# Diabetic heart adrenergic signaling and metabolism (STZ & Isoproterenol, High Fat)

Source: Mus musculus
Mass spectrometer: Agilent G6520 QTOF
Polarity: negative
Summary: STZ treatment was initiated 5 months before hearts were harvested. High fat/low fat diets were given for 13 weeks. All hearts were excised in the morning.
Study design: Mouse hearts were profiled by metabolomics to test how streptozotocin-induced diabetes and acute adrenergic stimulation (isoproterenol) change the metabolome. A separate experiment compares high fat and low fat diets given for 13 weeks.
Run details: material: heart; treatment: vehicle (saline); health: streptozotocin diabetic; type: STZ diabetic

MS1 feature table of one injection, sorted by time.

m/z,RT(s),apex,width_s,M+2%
752.514,11,9.8e2,26,-
871.572,12,1.0e3,6,-
282.245,13,1.4e3,14,-
465.118,14,8.9e2,7,-
325.023,14,8.7e2,48,-
871.597,16,9.3e2,8,-
679.487,22,1.0e3,7,-
938.973,24,8.5e2,30,-
146.026,25,8.9e2,5,-
678.476,27,1.0e3,30,-
846.569,27,1.0e3,43,-
275.098,27,8.5e2,21,-
180.987,28,7.9e2,8,-
391.279,29,1.0e3,7,-
657.540,30,1.4e3,28,-
681.550,31,1.1e3,19,-
232.994,32,1.0e3,8,-
197.801,32,9.1e2,37,-
820.558,34,7.9e2,12,-
271.089,36,8.2e2,12,-
247.036,37,1.4e3,11,-
465.113,40,1.3e3,24,-
700.528,40,1.0e3,7,-
391.281,41,1.1e3,16,-
391.275,42,9.5e2,14,-
821.600,42,7.9e2,56,-
247.040,43,1.2e3,7,-
325.026,43,8.1e2,8,-
208.065,44,8.8e2,22,-
938.975,45,9.4e2,37,-
275.099,45,7.9e2,62,-
289.056,47,9.3e2,12,-
197.800,47,9.2e2,7,-
631.515,47,8.9e2,17,-
685.583,47,8.5e2,31,-
422.219,48,9.7e2,46,-
788.512,48,8.3e2,34,-
763.502,48,7.9e2,47,-
257.918,54,8.1e2,22,-
700.524,56,9.4e2,21,-
271.091,56,8.9e2,12,-
248.966,57,1.3e3,62,-
727.530,61,9.4e2,44,-
146.024,61,8.7e2,55,-
248.969,63,1.1e3,9,-
794.551,65,1.3e3,14,-
776.538,65,1.0e3,68,-
679.500,68,1.2e3,25,-
657.533,69,1.4e3,38,-
289.051,69,1.2e3,76,-
208.065,69,8.7e2,50,-
788.512,69,8.6e2,37,-
197.801,69,8.4e2,26,-
677.473,73,1.1e3,14,-
136.931,74,9.3e2,26,-
271.089,74,8.6e2,9,-
700.521,76,8.1e2,16,-
794.547,77,1.5e3,37,-
847.620,77,1.0e3,74,-
367.233,77,9.9e2,75,-
330.909,79,8.3e2,23,-
407.149,82,8.5e2,22,-
284.261,83,8.8e2,14,-
685.590,83,8.0e2,11,-
285.094,84,1.2e3,11,-
816.532,84,8.3e2,20,-
136.886,86,9.9e2,58,-
331.258,89,1.3e3,77,-
995.987,89,7.8e2,49,-
391.277,91,1.3e3,44,-
325.024,91,1.1e3,33,-
289.053,91,1.0e3,18,-
591.542,92,8.4e2,8,-
465.117,93,1.3e3,51,-
679.512,93,1.1e3,22,-
653.520,93,8.5e2,32,-
146.021,93,7.9e2,8,-
590.538,94,1.3e3,19,-
618.567,94,1.2e3,18,-
600.221,94,1.1e3,40,-
683.562,94,1.0e3,36,-
657.529,96,1.5e3,35,-
473.212,96,1.1e3,5,-
655.532,97,3.6e3,29,-
122.964,98,4.0e3,14,-
812.503,98,1.7e3,11,-
174.054,98,8.4e2,20,-
339.025,99,2.0e3,8,-
233.035,99,1.5e3,13,-
345.081,100,4.3e3,8,51
388.122,100,1.8e3,7,-
276.045,101,1.2e3,6,-
407.267,101,9.2e2,9,-
389.113,101,9.2e2,8,-
529.265,101,9.0e2,6,-
246.889,101,8.7e2,13,-
501.242,101,8.7e2,7,-
325.015,102,3.4e3,12,47
274.044,102,3.3e3,8,-
188.933,102,2.4e3,14,-
